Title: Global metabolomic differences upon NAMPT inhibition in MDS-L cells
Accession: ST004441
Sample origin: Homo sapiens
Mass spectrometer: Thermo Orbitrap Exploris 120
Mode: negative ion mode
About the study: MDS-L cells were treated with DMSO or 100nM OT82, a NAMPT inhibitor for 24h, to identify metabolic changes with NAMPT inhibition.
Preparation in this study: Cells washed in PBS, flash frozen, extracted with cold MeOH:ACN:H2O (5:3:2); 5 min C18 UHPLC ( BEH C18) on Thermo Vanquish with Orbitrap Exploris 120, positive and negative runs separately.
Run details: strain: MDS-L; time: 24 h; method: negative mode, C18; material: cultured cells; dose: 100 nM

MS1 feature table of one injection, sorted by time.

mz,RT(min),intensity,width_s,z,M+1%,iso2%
868.607,3.25,3.6e4,3,-,-,-
345.155,3.25,3.5e4,11,-,-,-
215.051,3.25,2.9e4,4,-,-,-
181.018,3.25,2.8e4,3,-,-,-
83.025,3.26,1.4e5,1,-,-,-
551.362,3.26,4.7e4,9,-,-,-
677.449,3.26,3.6e4,3,-,-,-
155.071,3.26,2.9e4,2,-,-,-
116.947,3.26,4.7e4,3,-,-,-
687.578,3.26,4.1e4,5,-,-,-
453.334,3.26,3.4e4,2,-,-,-
116.911,3.26,3.3e4,2,-,-,-
211.060,3.26,3.2e4,2,-,-,-
287.150,3.26,3.1e4,1,-,-,-
378.294,3.27,3.3e4,12,-,-,-
395.293,3.27,2.9e4,3,-,-,-
183.066,3.27,2.9e4,5,-,-,-
163.040,3.27,5.2e4,14,-,-,-
85.004,3.27,4.2e4,10,-,-,-
138.020,3.27,3.3e4,4,-,-,-
671.298,3.27,3.2e4,12,-,-,-
174.887,3.28,1.7e5,18,-,-,-
403.307,3.28,1.2e5,3,1,31,-
95.952,3.28,4.2e4,20,-,-,-
285.098,3.28,4.1e4,6,-,-,-
116.964,3.28,3.8e4,4,-,-,-
158.912,3.28,3.7e4,9,-,-,-
134.047,3.28,3.6e4,6,-,-,-
163.912,3.28,3.4e4,4,-,-,-
239.093,3.28,3.0e4,4,-,-,-
99.926,3.28,3.1e5,3,-,-,-
393.278,3.28,2.4e5,3,1,30,35
118.016,3.28,8.7e4,20,-,-,-
197.022,3.28,3.3e4,6,-,-,-
731.436,3.28,3.0e4,2,-,-,-
422.328,3.29,4.8e4,14,-,-,-
177.913,3.29,4.1e4,3,-,-,-
136.991,3.29,3.5e4,6,-,-,-
122.024,3.29,3.5e4,6,-,-,-
212.999,3.29,3.2e4,13,-,-,-
179.056,3.29,2.9e4,15,-,-,-
196.028,3.29,5.0e4,24,-,-,-
172.958,3.29,3.8e4,4,-,-,-
299.114,3.29,2.8e4,6,-,-,-
297.280,3.30,4.9e4,4,-,-,-
269.103,3.30,3.3e4,3,-,-,-
115.921,3.30,7.9e4,7,-,-,-
247.082,3.30,3.9e4,7,-,-,-
874.491,3.30,3.7e4,11,-,-,-
80.975,3.30,3.1e4,6,-,-,-
539.326,3.30,2.9e4,3,-,-,-
333.280,3.31,5.7e4,2,-,-,-
677.449,3.31,3.5e4,6,-,-,-
155.035,3.31,3.4e4,3,-,-,-
138.890,3.31,2.9e4,8,-,-,-
113.061,3.31,3.9e4,12,-,-,-
199.170,3.31,3.5e4,4,-,-,-
173.118,3.31,2.8e4,2,-,-,-
373.297,3.32,3.6e4,4,-,-,-
87.009,3.32,2.4e5,5,-,-,-
249.078,3.32,3.8e4,4,-,-,-
211.061,3.32,3.7e4,5,-,-,-
525.201,3.32,3.5e4,3,-,-,-
197.022,3.32,3.2e4,2,-,-,-
599.544,3.32,6.5e4,3,1,62,-
124.002,3.32,5.8e4,6,-,-,-
68.002,3.32,4.5e4,8,-,-,-
101.934,3.32,4.5e4,5,-,-,-
117.019,3.32,4.3e4,8,-,-,-
760.512,3.32,4.0e4,5,-,-,-
459.327,3.32,3.4e4,2,-,-,-
212.911,3.32,3.3e4,6,-,-,-
128.942,3.32,3.1e4,8,-,-,-
171.030,3.32,3.0e4,9,-,-,-
96.020,3.32,2.8e4,1,-,-,-
227.015,3.33,5.6e4,2,-,-,-
306.201,3.33,4.6e4,7,-,-,-
249.985,3.33,4.5e4,8,-,-,-
116.963,3.33,3.6e4,8,-,-,-
116.905,3.33,2.9e4,8,-,-,-
366.222,3.34,5.8e4,11,-,-,-
571.326,3.34,4.0e4,3,-,-,-
223.020,3.34,2.8e4,11,-,-,-
293.080,3.34,2.8e4,5,-,-,-
399.975,3.34,4.4e4,29,-,-,-
121.039,3.34,3.9e4,2,-,-,-
99.926,3.35,3.0e5,2,-,-,-
239.060,3.35,4.7e4,12,-,-,-
241.996,3.35,4.7e4,6,-,-,-
80.002,3.35,4.6e4,6,-,-,-
171.832,3.35,4.4e4,10,-,-,-
450.297,3.35,3.6e4,5,-,-,-
369.267,3.35,3.3e4,4,-,-,-
451.292,3.35,3.1e4,4,-,-,-
131.071,3.35,3.0e4,6,-,-,-
411.170,3.35,2.9e4,8,-,-,-
420.152,3.35,2.8e4,2,-,-,-
145.027,3.35,4.2e4,21,-,-,-
257.176,3.35,3.0e4,3,-,-,-
611.329,3.35,2.9e4,4,-,-,-
512.362,3.36,2.4e5,85,-,-,-
531.065,3.36,6.9e4,2,-,-,-
288.778,3.36,3.7e4,16,-,-,-
116.952,3.36,3.3e4,13,-,-,-
320.190,3.36,3.3e4,6,-,-,-
395.293,3.36,3.3e4,8,-,-,-
407.266,3.36,3.2e4,3,-,-,-
249.153,3.36,3.1e4,3,-,-,-
179.035,3.37,5.8e4,6,-,-,-
99.045,3.37,4.7e4,8,-,-,-
116.896,3.37,3.5e4,4,-,-,-
116.946,3.37,3.5e4,4,-,-,-
303.108,3.37,3.1e4,2,-,-,-
687.578,3.37,2.8e4,3,-,-,-
138.890,3.37,3.8e4,2,-,-,-
337.236,3.37,3.0e4,3,-,-,-
211.988,3.37,3.0e4,8,-,-,-
679.547,3.37,3.7e4,12,-,-,-
487.268,3.37,3.7e4,9,-,-,-
258.845,3.37,3.7e4,2,-,-,-
417.211,3.37,3.5e4,12,-,-,-
365.137,3.37,3.0e4,3,-,-,-
83.050,3.38,4.2e4,2,-,-,-
242.995,3.38,3.2e4,3,-,-,-
536.406,3.38,3.1e4,3,-,-,-
508.273,3.38,3.0e4,5,-,-,-
731.436,3.38,3.0e4,5,-,-,-
213.186,3.38,2.8e4,2,-,-,-
295.264,3.38,1.7e5,3,-,-,-
116.952,3.38,4.7e4,5,-,-,-
289.093,3.38,3.7e4,2,-,-,-
171.030,3.38,3.3e4,5,-,-,-
377.300,3.39,9.0e4,10,-,-,-
136.893,3.39,5.1e4,4,-,-,-
625.560,3.39,3.7e4,2,-,-,-
678.553,3.39,6.0e4,4,-,-,-
66.018,3.39,4.7e4,2,-,-,-
95.025,3.39,3.8e4,5,-,-,-
215.033,3.39,3.7e4,2,-,-,-
145.039,3.39,3.2e4,4,-,-,-
513.355,3.40,4.8e4,12,-,-,-
249.078,3.40,3.4e4,2,-,-,-
181.014,3.40,3.2e4,6,-,-,-
87.009,3.40,2.3e5,2,-,-,-
129.976,3.40,5.4e4,12,-,-,-
80.975,3.40,3.7e4,6,-,-,-
459.351,3.40,3.5e4,12,-,-,-
155.035,3.40,2.9e4,6,-,-,-
201.040,3.40,2.8e4,8,-,-,-
242.176,3.41,4.2e4,1,-,-,-
301.129,3.41,3.8e4,8,-,-,-
134.047,3.41,3.7e4,14,-,-,-
459.327,3.41,3.5e4,4,-,-,-
229.145,3.41,2.8e4,4,-,-,-
307.095,3.41,2.8e4,2,-,-,-
201.906,3.41,2.2e5,57,-,-,-
98.025,3.41,3.8e4,5,-,-,-
215.129,3.41,3.4e4,3,-,-,-
158.911,3.41,3.8e4,1,-,-,-
156.912,3.41,3.4e4,13,-,-,-
183.066,3.41,3.2e4,5,-,-,-
345.155,3.41,2.9e4,3,-,-,-
169.087,3.42,3.8e4,6,-,-,-
547.423,3.42,3.5e4,2,-,-,-
96.020,3.42,3.1e4,2,-,-,-
392.284,3.42,2.9e4,2,-,-,-
411.094,3.43,3.9e4,5,-,-,-
116.915,3.44,5.2e4,2,-,-,-
171.832,3.44,4.3e4,3,-,-,-
211.134,3.44,3.7e4,8,-,-,-
331.140,3.44,3.5e4,3,-,-,-
285.098,3.44,3.0e4,5,-,-,-
241.996,3.44,7.1e4,1,-,-,-
202.906,3.44,4.1e4,12,-,-,-
760.512,3.44,4.1e4,7,-,-,-
116.909,3.44,3.7e4,2,-,-,-
612.386,3.44,3.1e4,4,-,-,-
306.196,3.44,2.8e4,4,-,-,-
116.909,3.45,4.7e4,10,-,-,-
163.040,3.45,4.6e4,2,-,-,-
116.964,3.45,4.5e4,6,-,-,-
116.893,3.45,4.2e4,9,-,-,-
212.999,3.45,4.1e4,8,-,-,-
199.851,3.45,3.8e4,8,-,-,-
136.863,3.45,2.3e5,16,-,-,-
117.019,3.45,4.3e4,9,-,-,-
317.124,3.45,3.7e4,2,-,-,-
868.607,3.45,3.4e4,2,-,-,-
179.056,3.45,3.1e4,6,-,-,-
257.067,3.45,3.1e4,5,-,-,-
611.329,3.45,2.9e4,5,-,-,-
538.388,3.45,2.9e4,2,-,-,-
171.030,3.46,3.9e4,5,-,-,-
215.033,3.46,3.6e4,7,-,-,-
487.268,3.46,3.6e4,7,-,-,-
93.001,3.46,3.4e4,4,-,-,-
121.039,3.46,3.3e4,5,-,-,-
210.044,3.46,3.2e4,13,-,-,-
119.947,3.46,1.2e5,57,-,-,-
367.270,3.46,6.2e4,4,-,-,-
